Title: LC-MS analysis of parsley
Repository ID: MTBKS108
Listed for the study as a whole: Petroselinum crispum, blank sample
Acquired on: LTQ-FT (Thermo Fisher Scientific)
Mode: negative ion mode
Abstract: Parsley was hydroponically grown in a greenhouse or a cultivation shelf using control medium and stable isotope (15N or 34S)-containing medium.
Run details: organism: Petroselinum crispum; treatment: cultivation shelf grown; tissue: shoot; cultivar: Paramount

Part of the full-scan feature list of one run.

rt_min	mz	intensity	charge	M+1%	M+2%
47.49	1061.3746	2.6e4	1	51	-
47.52	1031.3632	7.9e4	1	47	24
47.52	935.3872	4.2e4	1	43	-
47.52	933.4198	4.2e4	1	62	-
47.52	649.2915	3.5e4	1	29	-
47.52	898.3647	3.4e4	1	70	-
47.52	679.1513	3.0e4	-	-	-
47.52	647.2772	2.7e4	-	-	-
47.52	865.1948	2.7e4	-	-	-
47.52	969.4173	2.2e4	1	69	-
47.56	993.4774	7.6e4	1	46	-
47.56	601.2354	6.1e4	1	23	-
47.56	1327.4324	4.9e4	1	68	49
47.56	1213.2911	4.8e4	-	-	-
47.56	575.1986	4.4e4	-	-	-
47.56	530.2092	3.7e4	-	-	-
47.56	877.4306	3.1e4	-	-	-
47.56	1043.4212	2.9e4	1	71	-
47.56	876.3512	2.7e4	-	-	-
47.60	467.2063	8.7e4	-	-	-
47.60	1013.4098	8.1e4	1	44	-
47.60	918.3266	7.4e4	1	46	-
47.60	911.4145	6.0e4	1	41	-
47.60	815.3555	5.7e4	-	-	-
47.60	591.1934	5.3e4	-	-	-
47.60	1195.3387	5.0e4	-	-	-
47.60	1175.4049	3.8e4	-	-	-
47.60	841.4085	3.2e4	-	-	-
47.60	1243.3030	2.8e4	1	81	-
47.60	931.2158	2.3e4	-	-	-
47.60	513.2189	2.1e4	-	-	-
47.64	1117.3172	5.1e4	1	50	-
47.64	1093.3428	4.3e4	1	45	-
47.64	615.1929	3.4e4	-	-	-
47.64	939.3727	3.2e4	-	-	-
47.64	502.5045	2.5e4	-	-	-
47.68	777.2246	9.8e4	1	54	-
47.68	1301.7996	6.9e4	-	-	-
47.68	1100.2543	6.6e4	1	40	-
47.68	614.1797	6.1e4	-	-	-
47.68	1255.3043	2.2e4	-	-	-
47.68	527.0741	2.2e4	-	-	-
47.73	1066.3146	1.1e5	-	-	-
47.73	997.2835	7.6e4	-	-	-
47.73	1121.3005	5.5e4	1	39	-
47.73	712.1353	3.2e4	-	-	-
47.73	129.8302	3.1e4	-	-	-
47.73	345.4744	2.7e4	-	-	-
47.73	1069.3428	2.6e4	-	-	-
47.77	649.1586	7.0e4	-	-	-
47.77	1348.9408	4.3e4	-	-	-
47.77	614.2096	4.3e4	-	-	-
47.77	520.7176	4.0e4	-	-	-
47.81	1381.9041	4.7e4	-	-	-
47.81	480.4928	3.5e4	-	-	-
47.81	480.1735	3.2e4	-	-	-
47.81	608.1585	2.7e4	-	-	-
47.81	844.0938	2.5e4	-	-	-
47.81	516.7289	2.4e4	-	-	-
47.81	749.4293	2.3e4	-	-	-
47.84	561.1994	8.6e4	-	-	-
47.84	748.6493	8.5e4	-	-	-
47.84	614.1990	8.1e4	-	-	-
47.84	690.9737	7.4e4	-	-	-
47.84	610.5714	6.4e4	-	-	-
47.84	563.8378	5.9e4	-	-	-
47.84	674.4886	5.0e4	-	-	-
47.84	483.7242	5.0e4	-	-	-
47.84	483.0747	4.7e4	-	-	-
47.84	1354.0205	4.4e4	-	-	-
47.84	1105.5402	4.2e4	-	-	-
47.84	1059.3575	3.7e4	-	-	-
47.84	325.1689	3.3e4	-	-	-
47.84	840.1510	3.1e4	-	-	-
47.84	1043.3218	2.9e4	-	-	-
47.84	516.2350	2.5e4	-	-	-
47.84	451.0724	2.5e4	-	-	-
47.84	921.2895	2.5e4	-	-	-
47.87	750.2112	1.1e5	-	-	-
47.87	517.7205	1.1e5	-	-	-
47.87	614.7443	1.1e5	-	-	-
47.87	516.9765	9.6e4	-	-	-
47.87	519.2146	9.4e4	-	-	-
47.87	747.0951	8.4e4	-	-	-
47.87	562.0761	8.2e4	-	-	-
47.87	1124.1283	8.0e4	-	-	-
47.87	1127.6530	7.8e4	-	-	-
47.87	1122.3745	7.7e4	-	-	-
47.87	1299.6261	7.7e4	-	-	-
47.87	481.1367	7.5e4	-	-	-
47.87	518.8404	6.3e4	-	-	-
47.87	675.7553	6.3e4	-	-	-
47.87	482.4273	4.7e4	-	-	-
47.87	1343.9012	4.6e4	-	-	-
47.87	479.8534	4.5e4	-	-	-
47.87	750.9946	3.6e4	-	-	-
47.87	448.2614	3.0e4	-	-	-
47.87	559.8892	3.0e4	-	-	-
47.87	450.7904	2.4e4	-	-	-
47.87	745.5471	2.4e4	-	-	-
47.91	964.8365	1.1e5	-	-	-
47.91	612.6507	1.1e5	-	-	-
47.91	560.3254	8.7e4	-	-	-
47.91	1120.6253	8.6e4	-	-	-
47.91	649.1189	7.8e4	-	-	-
47.91	614.1877	6.6e4	-	-	-
47.91	839.1703	6.6e4	-	-	-
47.91	690.9512	6.5e4	-	-	-
47.91	1125.8881	5.8e4	-	-	-
47.91	552.7731	5.3e4	-	-	-
47.91	552.7652	5.2e4	-	-	-
47.91	1381.8694	5.0e4	-	-	-
47.91	613.6957	4.8e4	-	-	-
47.91	615.7980	4.7e4	-	-	-
47.91	841.1330	4.6e4	-	-	-
47.91	1105.5147	4.2e4	-	-	-
47.91	519.5896	4.2e4	2	76	-
47.91	671.9679	4.1e4	-	-	-
47.91	751.7794	3.9e4	-	-	-
47.91	1118.8811	3.9e4	-	-	-
47.91	611.6086	3.8e4	-	-	-
47.91	562.5157	3.6e4	-	-	-
47.91	1129.4258	3.4e4	-	-	-
47.91	368.5107	3.4e4	-	-	-
47.91	481.7811	3.3e4	-	-	-
47.91	502.5186	3.2e4	-	-	-
47.91	345.4801	2.9e4	-	-	-
47.91	977.2231	2.7e4	-	-	-
47.91	520.9699	2.7e4	-	-	-
47.91	325.1638	2.7e4	-	-	-
47.91	449.9439	2.5e4	-	-	-
47.91	517.5955	2.4e4	-	-	-
47.91	425.2061	2.2e4	-	-	-
47.94	1033.2830	1.0e5	1	55	-
47.94	962.2560	1.0e5	-	-	-
47.94	607.1574	9.3e4	-	-	-
47.94	967.4305	9.2e4	-	-	-
47.94	959.6892	8.7e4	-	-	-
47.94	677.0269	8.3e4	-	-	-
47.94	847.0753	6.5e4	-	-	-
47.94	673.2263	6.4e4	-	-	-
47.94	846.0792	6.1e4	-	-	-
47.94	1299.9592	5.8e4	1	62	-
47.94	518.4665	5.2e4	-	-	-
47.94	482.1039	4.9e4	-	-	-
47.94	559.4529	4.7e4	-	-	-
47.94	1301.2111	4.7e4	1	42	-
47.94	845.0856	4.4e4	-	-	-
47.94	560.7616	4.2e4	-	-	-
47.94	480.4930	4.1e4	-	-	-
47.94	517.3473	3.8e4	-	-	-
47.94	564.7230	3.6e4	-	-	-
47.94	518.0933	3.5e4	-	-	-
47.94	561.6374	3.3e4	-	-	-
47.94	480.8147	3.2e4	-	-	-
47.94	368.5142	3.0e4	-	-	-
47.94	325.1594	2.9e4	-	-	-
47.98	614.1607	5.9e4	-	-	-
47.98	966.1331	3.9e4	-	-	-
47.98	520.2156	3.3e4	-	-	-
47.98	368.5034	3.0e4	-	-	-
47.98	1299.3689	2.4e4	-	-	-
47.98	564.2797	2.3e4	-	-	-
47.98	325.1500	2.2e4	-	-	-
48.01	450.5074	3.6e4	-	-	-
48.01	520.3411	3.5e4	-	-	-
48.05	1189.3645	3.0e4	-	-	-
48.05	613.2712	2.9e4	-	-	-
48.08	552.7805	6.3e4	-	-	-
48.08	974.1792	5.3e4	1	54	-
48.08	1300.6239	2.7e4	-	-	-
48.08	425.2175	2.1e4	-	-	-
48.12	976.7231	7.2e4	-	-	-
48.12	690.9678	5.3e4	-	-	-
48.12	789.6782	4.7e4	-	-	-
48.12	613.2498	4.2e4	-	-	-
48.12	539.2134	4.1e4	-	-	-
48.12	605.1345	3.8e4	-	-	-
48.12	425.2081	2.3e4	-	-	-
48.15	649.1100	3.5e4	-	-	-
48.15	650.1212	2.4e4	1	45	-
48.19	552.7618	6.3e4	-	-	-
48.19	974.6812	5.3e4	-	-	-
48.19	685.1179	3.2e4	-	-	-
48.22	783.1625	6.6e4	1	40	-
48.22	1141.3646	5.9e4	1	73	-
48.22	650.1283	4.7e4	1	23	-
48.22	1381.8532	4.3e4	-	-	-
48.22	129.8305	3.9e4	-	-	-
48.22	1107.3568	3.5e4	1	75	-
48.22	605.1393	3.4e4	-	-	-
48.22	567.3388	2.7e4	-	-	-
48.22	649.1011	2.5e4	-	-	-
48.26	719.1823	6.8e4	1	44	-
48.26	712.1371	4.8e4	1	22	-
48.26	857.2259	3.3e4	2	116	-
48.26	831.2205	3.1e4	-	-	-
48.26	371.1712	2.9e4	-	-	-
48.26	649.1704	2.7e4	-	-	-
48.26	1183.2445	2.6e4	-	-	-
48.30	552.7534	4.6e4	-	-	-
48.30	789.6459	4.2e4	-	-	-
48.30	533.0934	3.3e4	-	-	-
48.34	417.1768	6.0e4	-	-	-
48.34	415.1607	2.7e4	-	-	-
48.34	939.2685	2.6e4	-	-	-
48.34	575.1986	2.1e4	-	-	-
48.38	1246.3663	4.0e4	1	75	-
48.38	1029.3117	3.0e4	-	-	-
48.38	368.5068	2.2e4	-	-	-
48.38	921.2483	2.2e4	-	-	-
48.41	1105.3432	4.8e4	1	63	-
48.41	1111.2602	2.8e4	1	62	-
48.45	631.2249	4.1e4	-	-	-
48.45	1089.3690	3.6e4	-	-	-
48.45	715.1273	2.7e4	-	-	-
48.48	551.1986	3.9e4	1	34	-
48.48	742.1470	3.4e4	-	-	-
48.48	455.2134	2.8e4	-	-	-
48.48	679.1147	2.7e4	-	-	-
48.48	1123.3530	2.6e4	1	65	-
48.52	1135.3545	1.1e5	1	57	25
48.52	1141.2711	9.3e4	1	53	-
48.52	813.1734	5.6e4	1	44	-
48.52	552.7680	4.5e4	-	-	-
48.52	1147.3767	2.6e4	1	62	-
48.55	1095.3591	3.7e4	1	53	-
48.55	625.3080	3.5e4	-	-	-
48.58	883.3246	8.9e4	1	53	-
48.58	545.1880	5.2e4	-	-	-
48.58	878.2134	3.7e4	-	-	-
48.58	445.2080	3.4e4	-	-	-
48.58	1179.3428	3.1e4	-	-	-
48.58	457.2083	2.3e4	-	-	-
48.62	1024.3472	9.2e4	1	61	-
48.62	927.3146	5.2e4	1	43	-
48.66	682.1633	1.2e5	1	19	-
48.66	614.1853	5.3e4	-	-	-
48.66	690.9572	5.2e4	-	-	-
48.66	633.1828	4.1e4	-	-	-
48.66	1107.3304	3.9e4	-	-	-
48.69	1359.2419	1.0e5	1	69	38
48.69	679.1279	5.3e4	-	-	-
48.69	789.6619	3.6e4	-	-	-
48.69	843.2938	3.2e4	1	43	-
48.69	502.5174	2.6e4	-	-	-
48.69	921.2671	2.5e4	-	-	-
48.69	1283.3908	2.4e4	-	-	-
48.73	1108.2424	3.5e4	-	-	-
48.73	1021.2385	3.2e4	-	-	-
48.73	609.2036	2.5e4	-	-	-
48.73	960.9726	2.4e4	-	-	-
48.77	493.2291	6.9e4	-	-	-
48.77	614.1751	6.2e4	-	-	-
48.77	1127.3811	5.4e4	1	62	24
48.77	787.2678	4.8e4	-	-	-
48.77	561.1463	4.4e4	1	27	-
48.77	871.3236	4.2e4	-	-	-
48.77	502.5095	2.9e4	-	-	-
48.77	490.1198	2.5e4	-	-	-
48.77	368.5076	2.4e4	-	-	-
48.81	682.1689	8.8e4	-	-	-
48.81	875.3562	8.6e4	1	44	-
48.81	473.1301	7.5e4	-	-	-
48.81	893.2170	7.0e4	2	92	-
48.81	1107.2181	3.1e4	-	-	-
48.81	135.8328	2.5e4	-	-	-
48.81	607.1879	2.2e4	-	-	-
48.84	967.3475	2.9e4	-	-	-
48.88	614.2079	5.5e4	-	-	-
48.88	679.1712	5.0e4	-	-	-
48.88	552.7879	4.2e4	-	-	-
48.88	949.4662	4.0e4	-	-	-
48.88	789.6852	3.1e4	-	-	-
48.88	845.3108	2.4e4	-	-	-
48.91	690.9897	5.1e4	-	-	-
48.91	919.3456	4.1e4	-	-	-
48.91	567.3385	3.7e4	-	-	-
48.91	517.3493	2.8e4	-	-	-
48.91	135.8328	2.7e4	-	-	-
48.91	1201.4950	2.3e4	-	-	-
48.94	679.1278	6.4e4	1	27	-
48.94	1171.3748	5.3e4	1	63	-
48.94	614.2175	5.0e4	-	-	-
48.94	552.7967	4.1e4	-	-	-
48.94	1105.5699	3.3e4	-	-	-
48.94	502.5440	2.5e4	-	-	-
48.98	677.2667	8.0e4	-	-	-
48.98	1169.5072	2.9e4	-	-	-
48.98	448.2633	2.3e4	-	-	-
49.01	729.0974	5.9e4	1	32	-
49.01	690.9754	3.8e4	-	-	-
49.04	811.3045	3.5e4	-	-	-
49.04	740.2771	2.7e4	-	-	-
49.04	575.1984	2.4e4	-	-	-
49.07	1355.5748	8.6e4	1	60	25
49.07	679.1282	5.0e4	-	-	-
49.07	565.3227	4.9e4	1	32	-
49.07	614.1969	3.8e4	-	-	-
49.07	552.7776	2.8e4	-	-	-
49.10	1123.5002	6.0e4	1	32	-
49.10	1327.4326	3.0e4	1	75	-
49.10	575.1411	2.4e4	-	-	-
49.13	1125.3685	1.1e5	1	55	-
49.13	596.2139	8.3e4	-	-	-
49.13	1089.3686	5.4e4	1	56	20
49.13	837.3401	4.9e4	1	33	-
49.13	593.1513	3.3e4	1	33	-
49.13	552.7691	2.7e4	-	-	-
49.13	1320.3651	2.5e4	1	64	-
49.17	873.3401	1.0e5	-	-	-
49.17	455.2134	9.0e4	1	23	-
49.17	1413.4332	4.4e4	1	72	36
49.17	511.2397	2.7e4	-	-	-
49.17	409.2077	2.5e4	-	-	-
49.20	445.2080	6.0e4	1	31	-
49.20	1095.3581	3.1e4	1	59	-
49.20	939.2782	2.3e4	-	-	-
49.23	1163.2762	7.9e4	1	49	22
49.23	1191.3073	4.8e4	1	71	33
49.23	690.9593	3.9e4	-	-	-
49.23	614.1884	3.8e4	-	-	-
49.23	1047.2287	3.3e4	2	115	-
49.23	1133.2650	3.1e4	1	67	-
49.23	789.6712	2.6e4	-	-	-
49.26	565.2141	5.9e4	-	-	-
49.26	885.3395	2.4e4	-	-	-
49.26	1181.3585	2.4e4	-	-	-
49.28	1101.3687	2.7e4	1	63	-
49.28	931.2515	2.2e4	-	-	-
49.31	1032.2228	4.9e4	2	101	-
49.31	1137.3698	4.4e4	1	62	-
49.31	1189.2542	2.7e4	-	-	-
49.31	736.1243	2.7e4	-	-	-
49.31	1017.2171	2.7e4	2	81	-
49.34	1075.2228	7.0e4	2	119	-
49.34	1385.2949	6.0e4	1	57	-
49.34	735.6430	5.7e4	1	16	-
49.34	691.1511	3.8e4	-	-	-
49.34	1247.2989	2.7e4	1	68	-
49.34	1071.3580	2.5e4	-	-	-
49.34	1471.2926	2.4e4	1	77	-
49.34	691.2614	2.4e4	1	40	-
49.34	879.4239	2.1e4	-	-	-
49.37	1103.2178	1.1e5	2	102	-
49.37	692.1406	9.2e4	2	61	-
49.37	1060.2184	7.2e4	2	79	-
49.37	1193.3588	6.1e4	1	53	-
49.37	459.2235	5.6e4	1	24	-
49.37	1107.3583	4.0e4	1	43	26
49.37	421.2080	3.1e4	-	-	-
49.37	695.3494	2.7e4	-	-	-
49.37	552.7826	2.5e4	-	-	-
49.37	1381.9175	2.4e4	-	-	-
49.37	587.1407	2.4e4	-	-	-
49.37	1300.2966	2.2e4	-	-	-
49.40	483.2085	7.6e4	1	26	-
49.40	413.2182	6.1e4	1	25	-
49.40	651.1525	6.1e4	-	-	-
49.40	635.2559	5.7e4	1	33	-
49.40	643.1883	2.2e4	-	-	-
49.44	614.1989	3.0e4	-	-	-
49.44	613.2713	2.7e4	-	-	-
49.44	625.2715	2.3e4	-	-	-
49.48	905.4400	3.6e4	1	69	-
49.48	699.1676	3.0e4	2	45	-
49.48	1299.2928	2.4e4	-	-	-
49.51	993.2894	7.2e4	1	64	-
49.51	614.2207	2.2e4	-	-	-
49.54	663.1927	1.1e5	1	36	-
49.54	539.2136	2.5e4	-	-	-
49.54	593.2817	2.3e4	1	36	-
49.54	591.1722	2.3e4	-	-	-
49.54	875.3556	2.1e4	-	-	-
49.58	607.2033	5.3e4	1	42	-
49.58	789.2822	4.4e4	1	36	31
49.61	607.3337	7.3e4	1	39	-
49.61	1127.3845	4.9e4	1	74	28
49.61	933.2672	2.4e4	1	50	-
49.64	915.4451	6.5e4	1	44	-
49.64	689.3016	3.8e4	1	28	-
49.64	510.2192	3.4e4	-	-	-
49.64	777.2246	3.0e4	1	39	-
49.64	1117.3628	2.6e4	-	-	-
49.68	489.1978	9.1e4	1	22	-
49.68	379.1609	2.2e4	-	-	-
49.71	1183.3744	4.0e4	1	66	21
49.75	609.1463	3.7e4	-	-	-
49.75	563.1407	2.6e4	1	36	-
49.78	565.3230	1.1e5	1	29	-
49.78	481.2292	6.5e4	1	24	-
49.82	711.3080	6.6e4	1	36	-
49.82	703.2817	5.4e4	1	39	-
49.85	551.1410	8.1e4	1	32	-
49.87	681.3702	9.9e4	1	31	7
49.87	419.1924	4.5e4	1	23	-
49.87	653.1720	4.5e4	1	33	-
49.87	637.2140	3.9e4	1	31	-
49.87	513.1550	2.8e4	-	-	-
49.94	481.1720	5.8e4	1	27	-
